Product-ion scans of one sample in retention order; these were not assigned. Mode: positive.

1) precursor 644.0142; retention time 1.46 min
	171.0776 | 177
	171.1102 | 154
	205.0915 | 128
	233.1261 | 123
	235.0747 | 169
	244.1334 | 134
	342.1848 | 163
	369.1372 | 123
	375.1366 | 130
	390.1384 | 119
	409.6858 | 123
	414.1922 | 126
	457.2038 | 160
	474.2326 | 132
	486.2160 | 177
	487.2239 | 123
	488.2004 | 150
	491.9306 | 138
	602.0273 | 165
	605.2722 | 140
	642.3024 | 241
	644.0049 | 1000

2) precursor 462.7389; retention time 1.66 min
	84.0834 | 217
	115.0498 | 163
	129.0973 | 138
	136.0746 | 1000
	156.0906 | 150
	164.0709 | 141
	171.1107 | 165
	181.1015 | 205
	187.1051 | 172
	215.1385 | 337
	230.1421 | 176
	261.1545 | 163
	282.1511 | 147
	300.1092 | 145
	307.1570 | 138
	340.0320 | 136
	356.2462 | 143
	365.1769 | 158
	397.1078 | 138
	421.2214 | 167
	442.6975 | 170
	443.1900 | 194

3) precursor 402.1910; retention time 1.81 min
	84.0434 | 384
	84.0789 | 368
	86.0944 | 352
	127.0858 | 508
	129.1005 | 545
	130.0466 | 203
	148.0587 | 1000
	155.0807 | 439
	157.0962 | 213
	167.0840 | 250
	175.1178 | 236
	185.0926 | 295
	187.1088 | 552
	188.1121 | 171
	215.1400 | 183
	223.1439 | 187
	235.0924 | 242
	244.1282 | 613
	320.1971 | 380
	355.2043 | 201
	373.1779 | 249
	383.2036 | 179

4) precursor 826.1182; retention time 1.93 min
	146.0621 | 25
	188.0712 | 368
	189.0735 | 46
	205.0962 | 142
	622.0281 | 1000
	623.0341 | 146
	624.0372 | 30

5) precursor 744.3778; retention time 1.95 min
	129.1016 | 152
	179.1164 | 177
	215.1405 | 232
	237.1216 | 124
	430.2076 | 174
	446.2042 | 359
	447.2115 | 141
	448.2186 | 159
	454.2344 | 134
	458.2084 | 243
	476.2119 | 351
	477.2095 | 142
	583.3383 | 133
	660.3385 | 605
	661.3406 | 234
	672.3267 | 238
	690.3424 | 1000
	691.3505 | 344
	692.3558 | 120
	708.3642 | 144
	726.3720 | 200
	744.3761 | 539

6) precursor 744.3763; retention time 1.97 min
	188.0731 | 137
	191.1196 | 181
	215.1410 | 230
	237.1228 | 147
	419.2212 | 163
	446.2025 | 123
	448.2222 | 178
	454.2341 | 190
	458.1968 | 159
	476.2156 | 386
	477.2230 | 262
	573.2766 | 129
	582.3121 | 125
	660.3368 | 866
	661.3383 | 248
	672.3220 | 182
	673.3292 | 173
	690.3441 | 977
	691.3480 | 604
	692.3509 | 160
	726.3773 | 302
	744.3759 | 1000

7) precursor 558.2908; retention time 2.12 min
	84.0788 | 169
	86.0605 | 160
	147.0746 | 190
	171.0786 | 1000
	186.0845 | 177
	188.1055 | 425
	189.0851 | 333
	217.1159 | 131
	230.1162 | 158
	247.1113 | 473
	256.1675 | 158
	258.1263 | 185
	260.1602 | 442
	284.1612 | 462
	285.1619 | 131
	304.1350 | 181
	388.1884 | 133
	411.1403 | 135
	413.2073 | 210
	417.1761 | 208
	430.2337 | 638
	501.2761 | 181

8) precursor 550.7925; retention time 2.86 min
	116.0697 | 40
	120.0803 | 31
	133.0604 | 68
	136.0746 | 202
	155.0816 | 130
	183.1500 | 126
	213.0866 | 140
	217.1330 | 146
	230.1137 | 1000
	231.1168 | 120
	235.1450 | 178
	236.1478 | 32
	240.1724 | 45
	245.1274 | 111
	252.1347 | 108
	263.1393 | 80
	337.2222 | 346
	338.2263 | 66
	360.1947 | 37
	365.2184 | 228
	366.2207 | 48
	399.2024 | 77

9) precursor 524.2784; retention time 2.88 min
	86.0956 | 64
	98.0599 | 67
	120.0799 | 49
	126.0543 | 63
	171.1488 | 792
	172.1508 | 62
	195.1122 | 54
	199.1441 | 183
	200.1462 | 51
	217.1325 | 112
	229.1556 | 45
	245.1168 | 148
	376.6836 | 506
	377.1858 | 209
	377.6818 | 90
	425.2102 | 1000
	425.7133 | 584
	426.2148 | 115
	480.2566 | 64
	486.2677 | 54
	508.2394 | 152
	509.2451 | 70

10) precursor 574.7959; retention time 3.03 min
	86.0979 | 284
	110.0711 | 314
	116.0695 | 1000
	120.0796 | 565
	127.0882 | 240
	155.0813 | 264
	173.1262 | 240
	182.1155 | 300
	183.1508 | 589
	187.1082 | 229
	217.1293 | 325
	229.1544 | 488
	240.1678 | 240
	337.2181 | 215
	343.1646 | 289
	344.1877 | 267
	353.1458 | 311
	365.2205 | 430
	371.1571 | 275
	383.2238 | 218
	399.2033 | 595
	400.2065 | 262

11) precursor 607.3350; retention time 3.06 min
	86.0962 | 58
	133.0603 | 61
	136.0755 | 135
	155.0829 | 61
	183.1488 | 86
	185.1647 | 119
	213.0867 | 123
	213.1600 | 105
	214.0912 | 36
	217.1328 | 62
	230.1137 | 1000
	231.1173 | 115
	245.1280 | 73
	252.1343 | 63
	337.2235 | 208
	338.2279 | 68
	365.2182 | 203
	366.2200 | 45
	376.2244 | 61
	399.2033 | 72
	581.3484 | 37
	594.3271 | 64

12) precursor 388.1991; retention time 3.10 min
	120.0814 | 458
	129.0627 | 147
	166.0847 | 247
	171.1493 | 1000
	177.1025 | 140
	245.1329 | 236
	297.1375 | 382
	318.1134 | 191
	320.1454 | 286
	337.1527 | 200
	344.1866 | 151
	346.6728 | 348
	347.1714 | 144
	360.6719 | 230
	361.6635 | 185
	366.1051 | 161
	368.6732 | 992
	369.1689 | 371
	369.6740 | 205
	384.6661 | 248
	385.1690 | 183
	388.2010 | 141

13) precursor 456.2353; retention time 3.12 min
	86.0962 | 70
	110.0720 | 88
	120.0797 | 77
	124.0153 | 36
	136.0756 | 1000
	137.0780 | 179
	158.0978 | 35
	169.0963 | 54
	198.1099 | 33
	217.1312 | 40
	229.1136 | 37
	229.1526 | 179
	235.1449 | 246
	236.1433 | 46
	269.1302 | 32
	278.9718 | 33
	286.1792 | 57
	292.1350 | 58
	365.2210 | 40
	405.2139 | 50
	439.1871 | 35
	453.1394 | 35

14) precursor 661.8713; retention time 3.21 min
	86.0960 | 218
	120.0791 | 157
	159.0990 | 71
	229.1506 | 97
	242.1540 | 68
	244.1325 | 76
	245.1128 | 1000
	246.1172 | 279
	297.6928 | 79
	342.1823 | 111
	345.7141 | 113
	355.1609 | 83
	397.2413 | 121
	455.2699 | 105
	468.3211 | 176
	473.2990 | 74
	478.3213 | 68
	496.3122 | 292
	497.3160 | 117
	583.3204 | 199
	584.3234 | 252
	594.3639 | 69

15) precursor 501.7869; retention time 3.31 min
	86.0946 | 441
	120.0802 | 172
	127.0887 | 94
	136.0739 | 278
	155.0823 | 442
	185.1662 | 587
	186.1692 | 152
	211.1472 | 149
	213.1611 | 168
	217.1325 | 427
	229.1544 | 1000
	230.1547 | 154
	233.1285 | 95
	245.1289 | 311
	286.1776 | 229
	302.1530 | 157
	365.2151 | 102
	374.2147 | 106
	383.2299 | 504
	399.2041 | 201
	400.2117 | 102
	457.2854 | 96

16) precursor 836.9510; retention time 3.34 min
	119.0809 | 211
	195.0767 | 181
	197.1278 | 212
	227.1046 | 229
	230.1140 | 1000
	231.1137 | 121
	331.1623 | 543
	332.1659 | 130
	344.1833 | 383
	345.1903 | 152
	360.1951 | 221
	361.1952 | 154
	455.2239 | 108
	626.3545 | 129
	671.8765 | 137
	672.3688 | 176
	725.4252 | 193
	726.4326 | 128
	747.4032 | 130
	827.9396 | 119
	828.9410 | 117
	836.9499 | 290

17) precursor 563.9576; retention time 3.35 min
	119.0826 | 551
	171.1463 | 216
	173.1253 | 194
	199.1115 | 216
	202.1177 | 333
	229.1541 | 255
	230.1141 | 307
	252.0972 | 216
	278.1748 | 183
	330.6571 | 180
	344.1880 | 233
	436.2089 | 230
	455.2665 | 296
	459.1898 | 222
	478.2294 | 197
	492.2187 | 352
	492.7346 | 319
	493.2238 | 186
	507.7354 | 1000
	508.2338 | 213
	508.7413 | 269
	511.1859 | 188

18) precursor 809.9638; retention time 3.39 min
	84.0802 | 20
	120.0802 | 25
	263.1400 | 103
	296.2021 | 25
	355.0455 | 39
	360.1913 | 1000
	361.1940 | 172
	362.1956 | 33
	459.2589 | 24
	638.3420 | 29
	645.2871 | 21

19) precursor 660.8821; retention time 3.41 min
	86.0972 | 139
	101.0695 | 61
	120.0786 | 66
	169.1326 | 85
	197.1292 | 294
	199.1077 | 262
	227.1026 | 363
	229.1179 | 184
	242.1526 | 87
	245.1204 | 62
	247.1319 | 79
	295.6873 | 61
	296.1979 | 263
	342.1823 | 139
	344.1829 | 1000
	345.1830 | 119
	395.2639 | 189
	427.2691 | 106
	455.2666 | 142
	456.2712 | 66
	583.3258 | 306
	584.3268 | 73

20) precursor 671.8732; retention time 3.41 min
	86.0945 | 97
	120.0811 | 82
	169.1346 | 385
	197.1285 | 839
	198.1239 | 114
	296.1962 | 1000
	297.2013 | 106
	323.2239 | 77
	341.1844 | 74
	344.1809 | 193
	365.2171 | 103
	367.2703 | 116
	395.2692 | 279
	440.2445 | 91
	444.2100 | 89
	455.2789 | 87
	474.7585 | 67
	492.3151 | 67
	528.2644 | 74
	572.1761 | 74
	637.2863 | 93
	671.8683 | 167

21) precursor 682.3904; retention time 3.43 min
	129.1015 | 113
	169.1315 | 126
	197.1279 | 374
	226.1188 | 185
	263.1381 | 285
	296.1945 | 163
	340.1658 | 121
	360.1912 | 1000
	361.1992 | 135
	395.2607 | 179
	425.2627 | 129
	453.2472 | 203
	540.2776 | 105
	550.2978 | 269
	621.2968 | 127
	625.3768 | 106
	636.3572 | 153
	638.3368 | 134
	653.3597 | 195
	654.3618 | 184
	679.8539 | 137
	680.8793 | 105

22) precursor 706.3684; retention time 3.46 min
	86.0950 | 280
	120.0824 | 143
	136.0790 | 163
	213.1521 | 137
	217.1378 | 125
	230.1140 | 1000
	269.1691 | 121
	312.1517 | 352
	337.2292 | 199
	365.2183 | 322
	367.7244 | 121
	383.2218 | 159
	411.2261 | 449
	412.2241 | 189
	474.2874 | 115
	497.5356 | 135
	574.2930 | 119
	594.3268 | 270
	599.3829 | 117
	609.3330 | 193
	622.0341 | 157
	644.0081 | 135

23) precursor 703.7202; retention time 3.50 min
	84.0445 | 101
	86.0918 | 131
	136.0827 | 109
	155.1196 | 150
	183.1093 | 103
	183.1466 | 139
	200.1398 | 1000
	201.1435 | 261
	228.1349 | 270
	245.1161 | 280
	312.1578 | 119
	325.1871 | 143
	425.2103 | 195
	425.7077 | 108
	426.2091 | 131
	496.3098 | 97
	524.2770 | 101
	537.2991 | 124
	632.9998 | 243
	633.3309 | 109
	639.3466 | 116
	644.0125 | 289

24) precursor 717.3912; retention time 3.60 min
	84.0414 | 214
	169.1317 | 526
	200.1423 | 151
	245.1151 | 1000
	246.1159 | 232
	310.1458 | 207
	342.1786 | 176
	358.2256 | 176
	409.2080 | 748
	457.9408 | 149
	480.2867 | 340
	496.3091 | 257
	508.2732 | 622
	509.2766 | 249
	563.4777 | 181
	583.3248 | 889
	584.3217 | 290
	607.3389 | 181
	608.3581 | 149
	627.3759 | 161
	654.4050 | 191
	709.3447 | 171

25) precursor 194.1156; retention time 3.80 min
	77.0355 | 102
	85.9426 | 120
	90.9032 | 77
	96.0685 | 62
	98.0580 | 205
	101.9410 | 58
	105.0437 | 127
	107.0478 | 1000
	116.9620 | 46
	123.0930 | 60
	135.0445 | 844
	139.0671 | 118
	141.0453 | 54
	154.9966 | 68
	174.0176 | 73
	180.9787 | 62
	186.9324 | 71
	194.1174 | 95

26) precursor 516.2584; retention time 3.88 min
	84.9362 | 102
	100.0228 | 149
	107.9640 | 124
	128.9616 | 144
	146.0264 | 246
	180.9295 | 138
	181.0040 | 108
	183.1503 | 102
	190.9111 | 108
	211.0522 | 105
	233.1875 | 1000
	245.1125 | 130
	248.0590 | 99
	310.8863 | 146
	326.9779 | 102
	335.1537 | 102
	341.1235 | 166
	347.2353 | 152
	350.9154 | 127
	395.0053 | 116
	450.9828 | 149
	455.0908 | 174

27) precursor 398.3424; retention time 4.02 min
	98.0932 | 78
	112.9914 | 107
	115.9605 | 104
	117.9984 | 72
	131.0021 | 98
	133.0066 | 85
	134.9923 | 80
	201.1248 | 98
	222.9465 | 96
	228.9855 | 83
	248.9310 | 72
	253.1057 | 91
	277.0119 | 69
	311.0232 | 81
	318.9988 | 67
	325.8627 | 83
	336.9174 | 100
	351.9685 | 78
	354.8916 | 72
	358.8926 | 93
	375.9197 | 89
	398.3395 | 1000

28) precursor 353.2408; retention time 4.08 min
	76.9273 | 50
	88.9975 | 51
	111.0530 | 74
	159.0002 | 56
	159.0792 | 65
	173.0525 | 83
	178.9342 | 82
	188.1129 | 56
	217.1626 | 100
	225.1591 | 77
	232.9723 | 63
	233.1901 | 1000
	234.1976 | 189
	234.9323 | 89
	239.0735 | 65
	245.1601 | 73
	268.1112 | 63
	269.9336 | 50
	313.9387 | 59
	338.8929 | 50
	351.1344 | 59
	351.2829 | 53

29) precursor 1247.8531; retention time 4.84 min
	355.2638 | 26
	373.2743 | 44
	431.2770 | 1000
	432.2812 | 256
	433.2832 | 44
	449.2876 | 62
	632.4119 | 29
	632.9147 | 21
	818.5861 | 22
	839.5650 | 673
	840.5685 | 356
	841.5714 | 103
	842.5729 | 21
	855.5306 | 29

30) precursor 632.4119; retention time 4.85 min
	337.2548 | 33
	355.2639 | 1000
	356.2675 | 268
	357.2696 | 33
	373.2734 | 231
	374.2750 | 62
	410.2554 | 32
	419.2640 | 27
	431.2779 | 88
	432.2775 | 22
	447.2428 | 129
	448.2438 | 52
	465.2541 | 276
	466.2564 | 75
	483.2635 | 68

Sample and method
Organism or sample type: Cutibacterium acnes
Mass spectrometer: maXis
Material: bacterial culture
Extract: methanol
Method: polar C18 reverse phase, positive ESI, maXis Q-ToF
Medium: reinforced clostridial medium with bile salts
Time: 72 h anaerobic incubation
Strain: Propionibacterium acnes HL050PA3
Study: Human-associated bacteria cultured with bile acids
